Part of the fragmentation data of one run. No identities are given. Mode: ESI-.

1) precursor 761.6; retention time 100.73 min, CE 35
493.3, 0.089 / 507.3, 0.490 / 508.6, 0.148
699.2, 0.127 / 700.0, 0.101 / 701.4, 0.061
703.6, 0.188 / 714.7, 0.081 / 715.5, 0.082
717.0, 0.147 / 717.8, 0.321 / 725.7, 0.074
741.0, 0.270 / 743.5, 0.893 / 744.4, 0.180
745.3, 0.135 / 746.4, 0.175 / 761.6, 1.000

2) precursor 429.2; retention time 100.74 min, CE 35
143.9, 0.114 / 159.0, 0.107 / 159.9, 0.027
160.9, 0.104 / 162.0, 0.039 / 175.9, 0.092
177.0, 0.064 / 354.7, 0.060 / 369.3, 0.027
383.9, 0.026 / 385.2, 0.067 / 393.3, 0.169
396.3, 0.091 / 399.2, 0.049 / 409.3, 0.033
410.7, 0.358 / 411.4, 1.000 / 414.3, 0.226

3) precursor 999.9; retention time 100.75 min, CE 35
327.4, 0.081 / 441.2, 0.056 / 526.3, 0.141
579.2, 0.104 / 669.3, 0.104 / 721.5, 0.180
793.6, 0.128 / 813.4, 0.130 / 827.8, 0.069
829.7, 0.104 / 851.8, 0.072 / 949.9, 0.047
967.5, 0.197 / 981.4, 1.000 / 982.5, 0.777
983.6, 0.203 / 984.7, 0.306 / 1000.0, 0.489

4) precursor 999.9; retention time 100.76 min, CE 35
354.3, 0.082 / 501.0, 0.262 / 504.0, 0.098
549.7, 0.089 / 592.8, 0.107 / 595.2, 0.134
609.9, 0.071 / 669.8, 0.774 / 677.8, 0.144
720.3, 0.207 / 746.3, 0.316 / 851.8, 0.479
888.8, 0.119 / 981.1, 0.329 / 982.5, 0.904
983.5, 1.000 / 986.4, 0.255 / 999.8, 0.099

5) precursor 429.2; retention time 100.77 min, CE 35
143.9, 0.110 / 159.0, 0.144 / 161.1, 0.104
162.0, 0.113 / 175.9, 0.179 / 176.9, 0.088
339.5, 0.030 / 354.5, 0.023 / 366.5, 0.083
367.4, 0.025 / 384.9, 0.045 / 393.3, 0.245
396.3, 0.128 / 399.4, 0.042 / 409.2, 0.056
410.5, 0.222 / 411.4, 1.000 / 414.4, 0.177

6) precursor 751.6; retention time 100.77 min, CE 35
421.3, 0.123 / 497.3, 0.171 / 498.3, 0.212
565.5, 0.125 / 607.7, 0.145 / 647.8, 0.164
661.5, 0.186 / 663.8, 0.134 / 689.7, 0.130
691.6, 0.373 / 693.8, 0.145 / 705.3, 0.390
707.3, 0.250 / 715.6, 1.000 / 731.1, 0.469
733.0, 0.424 / 733.6, 0.979 / 736.4, 0.183

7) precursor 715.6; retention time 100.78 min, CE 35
461.3, 0.398 / 669.4, 0.023 / 697.7, 0.022
699.6, 1.000

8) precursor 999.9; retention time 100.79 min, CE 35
557.1, 0.061 / 655.6, 0.064 / 663.3, 0.042
802.9, 0.076 / 840.5, 0.068 / 841.7, 0.147
851.4, 0.050 / 867.8, 0.130 / 911.7, 0.106
913.0, 0.055 / 926.1, 0.055 / 953.6, 0.042
955.4, 0.105 / 956.0, 0.143 / 981.6, 1.000
982.6, 0.648 / 996.1, 0.082 / 999.9, 0.491

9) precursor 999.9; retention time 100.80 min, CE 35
525.4, 0.034 / 669.5, 0.041 / 780.9, 0.135
788.8, 0.109 / 824.2, 0.046 / 869.4, 0.034
897.0, 0.256 / 899.7, 0.024 / 932.3, 0.049
938.8, 0.049 / 982.6, 1.000 / 983.4, 0.443
996.7, 0.041

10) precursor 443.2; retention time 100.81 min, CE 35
255.3, 0.083 / 273.1, 0.081 / 293.0, 0.176
339.3, 0.120 / 355.4, 0.114 / 380.6, 0.221
381.4, 0.229 / 382.5, 0.353 / 383.5, 0.148
385.2, 0.120 / 387.4, 0.439 / 389.3, 0.093
398.6, 0.081 / 399.4, 0.432 / 407.4, 0.297
424.5, 0.614 / 425.4, 1.000 / 428.4, 0.083

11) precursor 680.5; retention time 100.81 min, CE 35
281.1, 0.096 / 381.1, 0.103 / 564.6, 0.103
576.4, 0.099 / 605.3, 0.126 / 617.6, 0.136
618.7, 0.201 / 619.6, 0.249 / 620.7, 0.149
622.5, 0.092 / 626.2, 0.102 / 633.9, 0.097
636.8, 0.228 / 643.7, 0.105 / 644.5, 0.131
661.1, 0.129 / 661.8, 1.000 / 662.7, 0.806

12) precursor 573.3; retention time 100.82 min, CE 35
519.4, 1.000 / 529.5, 0.029 / 555.5, 0.048

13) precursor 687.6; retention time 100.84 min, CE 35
641.6, 1.000 / 687.6, 0.024

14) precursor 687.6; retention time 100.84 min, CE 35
431.5, 0.025 / 605.1, 0.030 / 612.5, 0.021
627.5, 0.031 / 642.0, 0.102 / 642.7, 1.000
644.6, 0.046 / 645.6, 0.030 / 651.9, 0.024
670.3, 0.069 / 672.4, 0.048 / 673.5, 0.031

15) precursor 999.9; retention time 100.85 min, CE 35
609.4, 0.061 / 669.3, 0.073 / 689.9, 0.059
719.7, 0.042 / 746.3, 0.092 / 809.7, 0.061
835.4, 0.053 / 851.6, 0.045 / 883.8, 0.070
897.5, 0.119 / 898.9, 0.046 / 945.1, 0.109
955.5, 0.165 / 972.8, 0.042 / 980.7, 0.210
981.7, 1.000 / 982.5, 0.583 / 999.8, 0.378

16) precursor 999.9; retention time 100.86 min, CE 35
517.4, 0.078 / 528.3, 0.207 / 669.5, 0.106
690.5, 0.116 / 746.7, 0.060 / 812.4, 0.083
840.2, 0.136 / 842.6, 0.102 / 938.3, 0.069
955.4, 0.093 / 982.6, 1.000 / 983.4, 0.155
990.5, 0.064

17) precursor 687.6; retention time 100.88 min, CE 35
641.7, 1.000 / 669.3, 0.037

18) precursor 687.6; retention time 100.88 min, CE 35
414.7, 0.042 / 431.3, 0.040 / 581.1, 0.044
594.3, 0.034 / 626.7, 0.061 / 628.0, 0.053
628.9, 0.035 / 642.1, 0.423 / 642.8, 1.000
643.8, 0.029 / 644.7, 0.161 / 652.4, 0.078
660.3, 0.044 / 668.4, 0.036 / 669.2, 0.029
670.4, 0.169 / 671.6, 0.084 / 672.5, 0.055

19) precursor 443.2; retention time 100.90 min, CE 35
293.0, 0.467 / 355.3, 0.110 / 371.1, 0.102
380.4, 0.099 / 381.4, 0.374 / 382.5, 0.240
383.3, 0.318 / 385.5, 0.121 / 387.3, 0.709
389.3, 0.165 / 396.4, 0.249 / 397.4, 0.123
399.4, 0.359 / 401.3, 0.184 / 406.5, 0.095
407.5, 0.228 / 424.4, 0.489 / 425.4, 1.000

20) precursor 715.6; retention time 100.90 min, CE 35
461.4, 0.447 / 669.6, 0.029 / 699.7, 1.000

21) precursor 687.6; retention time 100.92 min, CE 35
641.6, 1.000 / 669.5, 0.031

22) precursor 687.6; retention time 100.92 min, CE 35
384.5, 0.029 / 479.9, 0.043 / 532.4, 0.027
556.8, 0.033 / 582.2, 0.026 / 625.7, 0.033
627.3, 0.026 / 628.6, 0.030 / 638.6, 0.041
641.5, 0.145 / 642.6, 1.000 / 643.2, 0.038
644.2, 0.069 / 652.5, 0.047 / 669.6, 0.043
670.3, 0.048 / 671.4, 0.115 / 672.6, 0.043

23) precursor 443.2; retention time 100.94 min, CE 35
213.2, 0.070 / 293.1, 0.383 / 297.3, 0.065
323.5, 0.066 / 353.3, 0.096 / 369.2, 0.072
380.4, 0.116 / 381.4, 0.161 / 382.5, 0.167
383.4, 0.253 / 385.3, 0.085 / 387.4, 0.668
389.3, 0.118 / 397.3, 0.168 / 399.5, 0.219
407.2, 0.404 / 424.5, 0.370 / 425.4, 1.000

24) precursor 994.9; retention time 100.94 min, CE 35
423.0, 0.270 / 508.5, 0.464 / 635.0, 0.290
790.6, 0.458 / 843.7, 0.328 / 846.5, 0.314
906.7, 0.573 / 913.3, 0.299 / 920.3, 0.546
921.8, 0.621 / 930.7, 0.349 / 934.5, 0.504
950.5, 0.256 / 952.3, 0.285 / 958.4, 0.568
960.2, 0.402 / 974.7, 0.460 / 976.6, 1.000

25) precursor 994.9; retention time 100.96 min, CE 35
383.6, 0.067 / 632.0, 0.056 / 655.6, 0.075
665.4, 0.061 / 710.9, 0.104 / 722.2, 0.087
741.3, 0.258 / 765.0, 0.145 / 779.3, 0.084
896.9, 0.141 / 931.6, 0.078 / 935.7, 0.072
940.1, 0.175 / 951.5, 0.064 / 974.8, 0.142
976.5, 1.000 / 977.5, 0.129 / 994.6, 0.061

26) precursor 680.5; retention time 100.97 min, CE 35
564.5, 0.076 / 592.7, 0.089 / 594.9, 0.099
605.8, 0.079 / 617.6, 0.105 / 618.8, 0.157
619.6, 0.111 / 620.6, 0.084 / 622.8, 0.064
633.9, 0.094 / 636.5, 0.242 / 638.5, 0.126
643.8, 0.123 / 644.6, 0.146 / 649.5, 0.104
659.8, 0.064 / 661.6, 1.000 / 662.6, 0.705

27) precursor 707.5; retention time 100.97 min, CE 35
277.3, 0.687 / 278.6, 0.076 / 279.4, 1.000
445.2, 0.148 / 447.2, 0.129 / 644.8, 0.064
645.8, 0.196 / 647.3, 0.174 / 647.9, 0.078
648.6, 0.069 / 649.7, 0.134 / 653.4, 0.230
662.6, 0.085 / 663.6, 0.161 / 671.4, 0.108
686.9, 0.057 / 688.7, 0.218 / 689.7, 0.650

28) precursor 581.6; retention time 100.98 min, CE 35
280.9, 0.071 / 331.0, 0.074 / 381.1, 0.079
493.6, 0.081 / 507.6, 0.077 / 519.3, 0.223
520.5, 0.082 / 521.5, 0.251 / 523.4, 0.192
527.3, 0.083 / 535.4, 0.149 / 537.4, 0.293
545.2, 0.169 / 547.5, 0.124 / 563.4, 1.000
564.4, 0.157 / 565.3, 0.060 / 581.4, 0.102

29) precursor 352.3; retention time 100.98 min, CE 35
116.0, 1.000 / 183.1, 0.073 / 290.1, 0.033
307.3, 0.032 / 308.4, 0.370 / 309.3, 0.073
316.7, 0.021 / 319.1, 0.027 / 323.1, 0.034
324.9, 0.032 / 334.4, 0.203 / 335.4, 0.028

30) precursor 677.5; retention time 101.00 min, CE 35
592.9, 0.101 / 597.9, 0.089 / 613.6, 0.071
615.7, 0.533 / 616.8, 0.174 / 617.6, 0.088
618.4, 0.120 / 619.5, 0.131 / 620.7, 0.131
631.9, 0.257 / 632.7, 0.184 / 633.8, 0.826
634.7, 0.313 / 641.8, 0.294 / 642.6, 0.110
659.7, 1.000 / 660.6, 0.770 / 661.6, 0.077

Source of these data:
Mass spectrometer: LTQ-FT (Thermo Fisher Scientific)
This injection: blank or medium control
Study: LC-MS analysis of parsley
